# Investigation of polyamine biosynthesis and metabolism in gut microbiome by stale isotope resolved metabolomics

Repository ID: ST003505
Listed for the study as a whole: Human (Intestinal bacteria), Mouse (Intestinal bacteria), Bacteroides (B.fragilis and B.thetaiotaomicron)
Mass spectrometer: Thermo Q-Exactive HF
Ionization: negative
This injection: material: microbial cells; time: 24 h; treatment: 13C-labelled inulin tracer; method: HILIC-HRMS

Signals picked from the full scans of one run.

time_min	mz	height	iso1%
13.79	100.983	6.5e5	-
13.80	91.020	5.4e6	-
13.80	61.986	3.6e6	-
13.80	88.986	1.8e6	-
13.80	84.007	8.2e5	-
13.80	93.032	7.2e5	-
13.80	59.012	8.0e5	-
13.83	101.058	2.0e6	-
13.83	143.105	6.5e5	-
13.84	68.994	1.6e6	-
13.84	65.012	1.4e6	-
13.84	88.986	1.2e6	-
13.84	59.012	6.9e5	-
13.88	62.995	8.4e5	-
13.88	68.994	1.3e6	-
13.88	65.012	1.2e6	-
13.91	59.012	4.9e5	-
13.91	93.032	4.8e5	-
13.91	68.994	1.2e6	-
13.92	61.986	2.1e6	-
13.92	65.012	1.1e6	-
13.93	61.995	9.0e5	-
13.95	91.020	2.5e6	-
13.95	65.012	1.2e6	-
13.96	93.032	4.7e5	-
13.96	96.967	2.7e6	-
13.97	91.020	4.8e6	-
13.97	61.994	1.8e6	-
13.97	68.994	1.8e6	-
13.97	84.007	7.2e5	-
13.98	65.012	1.7e6	-
13.99	61.986	3.5e6	-
13.99	96.967	3.2e6	-
13.99	101.058	2.8e6	-
13.99	68.994	2.0e6	-
13.99	115.074	1.9e6	-
13.99	88.986	1.6e6	3
13.99	170.940	9.2e5	2
13.99	121.027	7.5e5	-
13.99	59.012	7.5e5	-
13.99	202.912	6.0e5	3
13.99	94.978	5.4e5	-
14.00	143.105	6.3e5	-
14.02	93.032	6.1e5	-
14.03	96.967	2.1e6	-
14.04	91.020	3.8e6	-
14.04	101.058	1.9e6	-
14.04	61.994	1.6e6	-
14.04	88.986	1.1e6	-
14.04	115.074	1.4e6	-
14.07	96.967	1.8e6	-
14.07	59.012	5.9e5	-
14.08	65.012	1.6e6	-
14.10	96.967	1.5e6	-
14.11	93.032	4.5e5	-
14.11	329.009	7.2e5	-
14.12	65.012	1.1e6	-
14.13	96.967	1.9e6	-
14.13	61.994	1.4e6	-
14.13	68.994	1.3e6	-
14.15	91.020	4.2e6	-
14.15	101.058	1.9e6	-
14.15	68.994	1.5e6	-
14.15	93.032	5.8e5	-
14.17	121.027	5.2e5	10
14.19	143.105	5.8e5	-
14.19	115.074	1.6e6	-
14.19	88.986	1.2e6	-
14.19	84.007	6.4e5	7
14.20	65.012	1.5e6	-
14.20	59.012	6.8e5	-
14.20	91.020	4.1e6	-
14.21	84.007	4.9e5	-
14.24	88.986	8.6e5	-
14.24	65.012	1.4e6	-
14.25	61.994	1.2e6	-
14.25	61.004	6.8e5	-
14.29	91.020	6.1e6	-
14.29	61.986	4.1e6	-
14.29	96.967	3.5e6	-
14.29	101.058	3.0e6	-
14.29	65.012	2.1e6	-
14.29	115.074	2.0e6	-
14.29	88.986	1.5e6	-
14.29	87.043	9.9e5	-
14.29	93.032	8.8e5	-
14.29	143.105	6.6e5	-
14.29	96.958	6.3e5	-
14.29	112.983	5.6e5	-
14.29	100.983	5.4e5	-
14.29	360.981	9.1e5	-
14.33	96.967	2.5e6	-
14.33	101.058	2.3e6	-
14.33	68.994	1.8e6	-
14.33	59.012	9.1e5	-
14.33	112.935	6.8e5	-
14.33	93.032	6.8e5	9
14.33	94.978	5.1e5	-
14.39	68.994	1.4e6	1
14.40	65.012	1.8e6	-
